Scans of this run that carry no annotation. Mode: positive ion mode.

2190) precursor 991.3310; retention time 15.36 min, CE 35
MZ, RelativeIntensity
829.2249, 1.00
532.9926, 0.73
851.8329, 0.69
959.1401, 0.58
955.1925, 0.57
551.0519, 0.50
971.9607, 0.30

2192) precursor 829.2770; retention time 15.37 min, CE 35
MZ, RelativeIntensity
787.9140, 1.00
812.2059, 0.98
487.2446, 0.97
511.7010, 0.81
658.8135, 0.57
663.3632, 0.54
760.8267, 0.46

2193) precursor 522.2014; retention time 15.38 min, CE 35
MZ, RelativeIntensity
486.8511, 1.00
324.8150, 0.82
504.3427, 0.55
343.0415, 0.26
505.0617, 0.23
386.1015, 0.16
485.8750, 0.14
483.9684, 0.11
288.7962, 0.09
406.3594, 0.08
432.2644, 0.08
387.2255, 0.06
179.0656, 0.06
393.2292, 0.06
433.5079, 0.05
366.2972, 0.05
161.9777, 0.02

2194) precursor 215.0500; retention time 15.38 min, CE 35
MZ, RelativeIntensity
197.0617, 1.00
169.0775, 0.10
186.8826, 0.05
179.0401, 0.04
173.9120, 0.03
158.9014, 0.02

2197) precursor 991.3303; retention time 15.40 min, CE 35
MZ, RelativeIntensity
937.7883, 1.00
874.7865, 0.81
827.2971, 0.61
810.8590, 0.46
285.1221, 0.37
736.8778, 0.27
927.4827, 0.19

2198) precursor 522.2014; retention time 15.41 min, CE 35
MZ, RelativeIntensity
486.7170, 1.00
324.8791, 0.32
504.3749, 0.26
505.1177, 0.11
485.6707, 0.07
203.8267, 0.07
366.1254, 0.05
440.9479, 0.04
461.8522, 0.04
178.9994, 0.03
408.1132, 0.03
281.1986, 0.03
475.9663, 0.02
276.9238, 0.02

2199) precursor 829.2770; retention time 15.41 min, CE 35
MZ, RelativeIntensity
793.0627, 1.00
810.6578, 0.75
689.2948, 0.60
457.4558, 0.36
323.8158, 0.33
486.9965, 0.28
713.1131, 0.24
649.0699, 0.24
325.1235, 0.22

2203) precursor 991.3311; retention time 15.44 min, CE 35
MZ, RelativeIntensity
519.1766, 1.00

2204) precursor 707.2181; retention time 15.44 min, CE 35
MZ, RelativeIntensity
365.1340, 1.00
647.0831, 0.13
573.2087, 0.05
669.1225, 0.05
454.7383, 0.03
587.3055, 0.02
559.1488, 0.02

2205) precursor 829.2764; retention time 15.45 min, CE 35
MZ, RelativeIntensity
810.4042, 1.00
527.3974, 0.33
720.9994, 0.20
487.2619, 0.14

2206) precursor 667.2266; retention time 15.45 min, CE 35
MZ, RelativeIntensity
537.3553, 1.00
223.0151, 0.55
278.2418, 0.53
590.7407, 0.44
527.4329, 0.34
551.3299, 0.33
528.7778, 0.33
620.9844, 0.30
630.9382, 0.26
325.1744, 0.26
517.8926, 0.21
560.3627, 0.21
555.0676, 0.20
485.1006, 0.19
476.2977, 0.16
589.1559, 0.15
502.2612, 0.14
482.9714, 0.11
559.0250, 0.10
363.1270, 0.10
594.8106, 0.10

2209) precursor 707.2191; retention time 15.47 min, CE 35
MZ, RelativeIntensity
365.2352, 1.00
670.5475, 0.03
668.8185, 0.02
503.8862, 0.02

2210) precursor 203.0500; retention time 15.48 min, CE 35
MZ, RelativeIntensity
185.0203, 1.00
142.9236, 0.30
112.9898, 0.14
157.0676, 0.13
158.0778, 0.11
173.0966, 0.08
174.8428, 0.07
179.8812, 0.07
139.0261, 0.06
87.9590, 0.05
158.8888, 0.03
148.9068, 0.03
140.9326, 0.02
98.8732, 0.02

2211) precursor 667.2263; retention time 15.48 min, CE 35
MZ, RelativeIntensity
648.9033, 1.00
542.9709, 0.43
325.1089, 0.34
594.8337, 0.33
487.1620, 0.29
650.5175, 0.22
628.9559, 0.20
487.8007, 0.14
624.3937, 0.12
546.2599, 0.12
630.7639, 0.09
486.4982, 0.07
505.2383, 0.07
313.3525, 0.06
475.2708, 0.06

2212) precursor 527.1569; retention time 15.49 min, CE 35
MZ, RelativeIntensity
365.1848, 1.00
366.2081, 0.51
347.1199, 0.23
467.3102, 0.13
509.2238, 0.09
348.2347, 0.09
468.2108, 0.08
305.2422, 0.04
510.2731, 0.03

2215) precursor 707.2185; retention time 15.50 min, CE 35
MZ, RelativeIntensity
365.2491, 1.00
526.9284, 0.05
688.2514, 0.04
517.1246, 0.03

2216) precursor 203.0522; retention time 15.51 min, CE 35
MZ, RelativeIntensity
184.8857, 1.00
157.0372, 0.30
112.9056, 0.27
143.0072, 0.20
174.9167, 0.20
186.1463, 0.06
144.8470, 0.06
193.8621, 0.04
166.9378, 0.04
138.9624, 0.03
161.9922, 0.03
149.1728, 0.02

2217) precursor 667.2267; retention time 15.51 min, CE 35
MZ, RelativeIntensity
631.4813, 1.00
649.4103, 0.96
486.4260, 0.89
570.8604, 0.71
521.0596, 0.61
324.9696, 0.45
495.1537, 0.41
365.2834, 0.40
509.4568, 0.31
519.3249, 0.29
536.7596, 0.28
383.9569, 0.27
648.8088, 0.21

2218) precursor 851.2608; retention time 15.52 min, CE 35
MZ, RelativeIntensity
689.3709, 1.00
791.3079, 0.32
527.3527, 0.28
671.3011, 0.27
509.1569, 0.21
792.2450, 0.05
347.1295, 0.05
833.3583, 0.05
690.2271, 0.04
731.3622, 0.03
672.2534, 0.03

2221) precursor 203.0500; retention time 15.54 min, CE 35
MZ, RelativeIntensity
185.0134, 1.00
143.1006, 0.31
174.7950, 0.18
156.8998, 0.16
139.1433, 0.08
179.7836, 0.06
158.0931, 0.06
129.1322, 0.06
162.0506, 0.04
167.1042, 0.04

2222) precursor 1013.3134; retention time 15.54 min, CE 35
MZ, RelativeIntensity
851.3063, 1.00
953.3982, 0.61
671.3734, 0.35
689.4371, 0.31
833.3478, 0.28
509.2229, 0.20
527.0725, 0.07
629.0834, 0.06
954.1459, 0.06
366.2495, 0.05
923.2789, 0.04
995.8787, 0.04
629.7323, 0.03
893.3082, 0.03

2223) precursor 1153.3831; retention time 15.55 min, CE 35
MZ, RelativeIntensity
741.8829, 1.00
1081.9662, 0.56

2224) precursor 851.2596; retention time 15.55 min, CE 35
MZ, RelativeIntensity
689.3565, 1.00
527.1893, 0.30
791.4300, 0.23
671.2448, 0.21
509.2813, 0.12
815.2359, 0.04
629.2551, 0.03

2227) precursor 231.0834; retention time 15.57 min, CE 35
MZ, RelativeIntensity
185.0387, 1.00
213.0639, 0.76
194.9160, 0.47
171.0998, 0.47
182.9343, 0.37
211.9247, 0.30
124.9663, 0.22
201.8689, 0.15
186.8352, 0.14
114.8849, 0.11
158.8881, 0.07
165.2011, 0.07
127.0529, 0.06

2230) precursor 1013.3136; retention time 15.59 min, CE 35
MZ, RelativeIntensity
851.3655, 1.00
953.3000, 0.49
833.4087, 0.43
671.2750, 0.28
689.2525, 0.27
527.4061, 0.18
509.3071, 0.16
347.2526, 0.06
893.4584, 0.05
954.6281, 0.04
894.4690, 0.02

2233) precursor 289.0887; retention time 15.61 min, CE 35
MZ, RelativeIntensity
271.1453, 1.00
189.1106, 0.89
280.1223, 0.33
253.0172, 0.04
231.0724, 0.03
272.1176, 0.03
265.9495, 0.03
198.1265, 0.02
171.1809, 0.02

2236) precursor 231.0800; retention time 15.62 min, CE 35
MZ, RelativeIntensity
185.0311, 1.00
212.9362, 0.88
202.8131, 0.20
189.0610, 0.16
126.9786, 0.16
186.8140, 0.15
183.1421, 0.13
195.2092, 0.13
141.0644, 0.10
171.1290, 0.07
156.9884, 0.06
102.1337, 0.04
189.8473, 0.04
187.9671, 0.03
174.8234, 0.03
153.1245, 0.03

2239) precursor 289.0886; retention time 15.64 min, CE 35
MZ, RelativeIntensity
271.0467, 1.00
189.0965, 0.91
280.0158, 0.27
252.8959, 0.05
271.8288, 0.04
267.9953, 0.04
186.7962, 0.03
257.2982, 0.02
243.0129, 0.02
219.8900, 0.02

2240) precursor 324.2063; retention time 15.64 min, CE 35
MZ, RelativeIntensity
268.2495, 1.00
212.1100, 0.03

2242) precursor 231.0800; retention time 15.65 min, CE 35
MZ, RelativeIntensity
185.0507, 1.00
213.0714, 0.58
195.0150, 0.30
187.0660, 0.20
189.9295, 0.12
183.1485, 0.08
203.0864, 0.08
113.9214, 0.07
124.9826, 0.06
170.8674, 0.05
213.9225, 0.05
168.9653, 0.05
189.2178, 0.04
141.8201, 0.04
122.9069, 0.04
139.1726, 0.04
153.0489, 0.03
126.9396, 0.03
112.8838, 0.03
159.0667, 0.03
170.1470, 0.02

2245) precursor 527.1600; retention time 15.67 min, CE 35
MZ, RelativeIntensity
365.1805, 1.00
347.1191, 0.34
467.2075, 0.18
509.2479, 0.07
366.1061, 0.03
305.0919, 0.03
468.3894, 0.02

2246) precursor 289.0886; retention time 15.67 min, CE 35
MZ, RelativeIntensity
189.0177, 1.00
271.1556, 0.72
280.1468, 0.25
270.0073, 0.03
144.8319, 0.03
171.0040, 0.03
127.0181, 0.03
190.0939, 0.03
253.1643, 0.02

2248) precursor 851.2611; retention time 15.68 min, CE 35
MZ, RelativeIntensity
689.3289, 1.00
671.4189, 0.46
791.3191, 0.36
527.2795, 0.28
509.1641, 0.12
792.4114, 0.10
347.3036, 0.08
690.4714, 0.03
672.4286, 0.03
518.2922, 0.03
365.1699, 0.03
629.3801, 0.02

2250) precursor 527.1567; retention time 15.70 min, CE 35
MZ, RelativeIntensity
365.2457, 1.00
347.1733, 0.40
467.2502, 0.20
509.2802, 0.06
468.3405, 0.02
184.9401, 0.02

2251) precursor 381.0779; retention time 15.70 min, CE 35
MZ, RelativeIntensity
363.1979, 1.00
290.9719, 0.96
290.0646, 0.52
321.1097, 0.44
345.2052, 0.27
219.0137, 0.25
335.0643, 0.19
260.1884, 0.18
362.3781, 0.16
201.1448, 0.16
348.0923, 0.15
249.2048, 0.14
280.9158, 0.13
288.1934, 0.12
316.0218, 0.12
251.2211, 0.11
315.1927, 0.11
344.1191, 0.10
311.9366, 0.09
299.0278, 0.08
342.9653, 0.08
338.0594, 0.07

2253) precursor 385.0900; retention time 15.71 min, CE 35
MZ, RelativeIntensity
367.0105, 1.00
294.9103, 0.80
324.9949, 0.73
276.9427, 0.41
348.8761, 0.33
259.0011, 0.15
336.8965, 0.07
264.8916, 0.04
292.9926, 0.04
247.1870, 0.04
307.1197, 0.03
271.1406, 0.03
327.2134, 0.02
347.1626, 0.02
311.1228, 0.02

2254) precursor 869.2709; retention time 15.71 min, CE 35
MZ, RelativeIntensity
770.7645, 1.00
527.3768, 0.63
488.5583, 0.62
809.9174, 0.55
705.5961, 0.48
608.4666, 0.43
773.5279, 0.42
478.6596, 0.39
469.2216, 0.38
688.9659, 0.32
851.4754, 0.29
237.2281, 0.27
623.4408, 0.18

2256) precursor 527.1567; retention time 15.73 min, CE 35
MZ, RelativeIntensity
365.1944, 1.00
347.2292, 0.31
467.3576, 0.19
509.2469, 0.08
202.9773, 0.04
407.1104, 0.03
466.7016, 0.03

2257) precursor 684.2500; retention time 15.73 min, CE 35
MZ, RelativeIntensity
563.8260, 1.00
612.2866, 0.91
504.0102, 0.77
361.4435, 0.52
487.2087, 0.51
647.6168, 0.47
343.0802, 0.47
549.9818, 0.37
585.9785, 0.23
502.0539, 0.23

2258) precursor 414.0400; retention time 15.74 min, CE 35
MZ, RelativeIntensity
324.0466, 1.00
301.1343, 0.49
396.0450, 0.23
302.3481, 0.12
306.1402, 0.11
294.0041, 0.05
170.9208, 0.03

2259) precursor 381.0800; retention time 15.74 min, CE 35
MZ, RelativeIntensity
291.0473, 1.00
363.1235, 0.55
345.1417, 0.53
335.1058, 0.45
252.1022, 0.26
274.8606, 0.22
273.2474, 0.18
225.0870, 0.13
255.0145, 0.11
364.2707, 0.11
245.0285, 0.09
251.0428, 0.09
248.7266, 0.09
332.2507, 0.09
311.7414, 0.09
215.2633, 0.08
223.1759, 0.08
231.1741, 0.07
306.9852, 0.07
203.0389, 0.06
306.0932, 0.05
288.7236, 0.05

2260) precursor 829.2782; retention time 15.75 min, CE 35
MZ, RelativeIntensity
792.1876, 1.00

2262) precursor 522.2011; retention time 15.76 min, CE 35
MZ, RelativeIntensity
486.5568, 1.00
325.0737, 0.54
504.3226, 0.33
487.1690, 0.25
505.1540, 0.12
343.0298, 0.11
479.2331, 0.11
180.8717, 0.08
329.9666, 0.06
502.9455, 0.04
420.4288, 0.04
289.0744, 0.04
468.7720, 0.03
462.5141, 0.02
314.0122, 0.02
432.1132, 0.02

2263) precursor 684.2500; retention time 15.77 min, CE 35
MZ, RelativeIntensity
486.6049, 1.00
478.4984, 0.54

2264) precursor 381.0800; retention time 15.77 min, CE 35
MZ, RelativeIntensity
291.0017, 1.00
290.3372, 0.92
362.7935, 0.65
334.8746, 0.59
261.0222, 0.40
321.3568, 0.38
312.3855, 0.35
351.0157, 0.27
371.4458, 0.23
344.9628, 0.22
338.8347, 0.21
355.9435, 0.20
344.2508, 0.17
199.0707, 0.16
349.3562, 0.13
319.1629, 0.13
352.0556, 0.12
339.6923, 0.10
200.8379, 0.10
275.7770, 0.09
281.1252, 0.05
288.6887, 0.05

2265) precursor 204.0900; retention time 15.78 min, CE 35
MZ, RelativeIntensity
167.8989, 1.00
185.9692, 0.58
113.9680, 0.55
143.9445, 0.43
125.9635, 0.37
156.0676, 0.31
137.9816, 0.17
144.9372, 0.15
149.9780, 0.14
95.8946, 0.12
127.0579, 0.11
194.9994, 0.08
183.1757, 0.08
158.0750, 0.06
187.0154, 0.04
163.0444, 0.03

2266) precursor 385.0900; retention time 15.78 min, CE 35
MZ, RelativeIntensity
295.0254, 1.00
367.0359, 0.89
325.0279, 0.46
349.0181, 0.38
276.9738, 0.25
306.8840, 0.15
259.0829, 0.12
265.0297, 0.09
292.6993, 0.07
297.3327, 0.04
155.9597, 0.04
330.8400, 0.03
319.1300, 0.03
211.0786, 0.02

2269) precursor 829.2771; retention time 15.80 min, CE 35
MZ, RelativeIntensity
446.2767, 1.00
564.3009, 0.50
487.4062, 0.39
386.7034, 0.33
756.6298, 0.30
811.1668, 0.27
792.9681, 0.25
324.9533, 0.24
725.6638, 0.21
591.1185, 0.20
584.1752, 0.19

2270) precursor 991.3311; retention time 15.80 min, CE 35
MZ, RelativeIntensity
897.6960, 1.00

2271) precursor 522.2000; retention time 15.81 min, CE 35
MZ, RelativeIntensity
486.7695, 1.00
504.3862, 0.41
325.1419, 0.39
342.7908, 0.14
505.2133, 0.07
162.9635, 0.06
432.2720, 0.06
513.4210, 0.05
485.3851, 0.05
306.9435, 0.04
288.7673, 0.04
488.8597, 0.04
392.4136, 0.04
268.8076, 0.04
244.2355, 0.03
499.8996, 0.03
490.4792, 0.02
406.9062, 0.02

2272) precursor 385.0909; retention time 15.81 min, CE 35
MZ, RelativeIntensity
294.9062, 1.00
366.9696, 0.98
325.1040, 0.64
277.0477, 0.50
348.9846, 0.46
258.9377, 0.13
265.0960, 0.08
307.0514, 0.07
337.0297, 0.06
205.0774, 0.03
300.9572, 0.02
368.2902, 0.02
118.0745, 0.02

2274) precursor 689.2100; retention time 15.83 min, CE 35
MZ, RelativeIntensity
527.3032, 1.00
509.3148, 0.52
629.2778, 0.35
365.1888, 0.22
347.2252, 0.15
630.4552, 0.06
671.4595, 0.06
528.4414, 0.06
467.3903, 0.04
305.2239, 0.04
599.3182, 0.03
569.1102, 0.03

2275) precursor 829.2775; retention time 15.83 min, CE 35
MZ, RelativeIntensity
711.0812, 1.00
324.8573, 0.78
590.8271, 0.46
665.2188, 0.42
449.9587, 0.28

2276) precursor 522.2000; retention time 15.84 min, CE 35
MZ, RelativeIntensity
324.9808, 1.00
505.1159, 0.49
486.4310, 0.37
487.0539, 0.22
431.8427, 0.19
504.4015, 0.16
373.7720, 0.07
447.5406, 0.07
484.2795, 0.06
503.2538, 0.04

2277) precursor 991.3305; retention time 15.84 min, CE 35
MZ, RelativeIntensity
466.9729, 1.00

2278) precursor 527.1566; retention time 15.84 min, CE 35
MZ, RelativeIntensity
365.1982, 1.00
366.1893, 0.40
347.1172, 0.38
509.2888, 0.23
467.2687, 0.16
305.0911, 0.05
491.8403, 0.05
468.1562, 0.04
367.3378, 0.04
348.3477, 0.03
510.0737, 0.03
411.6505, 0.03
305.8296, 0.02

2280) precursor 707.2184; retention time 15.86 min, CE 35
MZ, RelativeIntensity
365.2248, 1.00
674.5635, 0.09
559.1447, 0.06
557.6902, 0.03
668.7996, 0.03

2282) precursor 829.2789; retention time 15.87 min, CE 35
MZ, RelativeIntensity
575.6735, 1.00
769.2132, 0.95
397.3576, 0.94
664.8160, 0.59
811.6259, 0.26

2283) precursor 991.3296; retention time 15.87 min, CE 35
MZ, RelativeIntensity
974.5557, 1.00
338.2867, 0.63

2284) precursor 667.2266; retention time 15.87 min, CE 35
MZ, RelativeIntensity
631.1145, 1.00
505.9908, 0.76
487.4661, 0.44
504.7104, 0.42
467.2112, 0.32
648.7887, 0.25
484.9746, 0.24
527.3917, 0.24

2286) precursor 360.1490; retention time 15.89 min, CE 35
MZ, RelativeIntensity
324.9671, 1.00
342.2960, 0.13
343.0482, 0.07
288.7978, 0.03
162.8984, 0.03

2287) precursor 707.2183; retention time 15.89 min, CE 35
MZ, RelativeIntensity
365.2495, 1.00
347.3029, 0.03
305.1362, 0.02
236.4050, 0.02

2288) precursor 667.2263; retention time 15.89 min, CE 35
MZ, RelativeIntensity
649.2629, 1.00
621.6081, 0.40
613.2999, 0.27
422.9048, 0.21
630.8643, 0.15

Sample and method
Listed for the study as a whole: food metagenome, blank sample
MS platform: LTQ-FT (Thermo Fisher Scientific)
This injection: food: Bread; organism: food metagenome
Project: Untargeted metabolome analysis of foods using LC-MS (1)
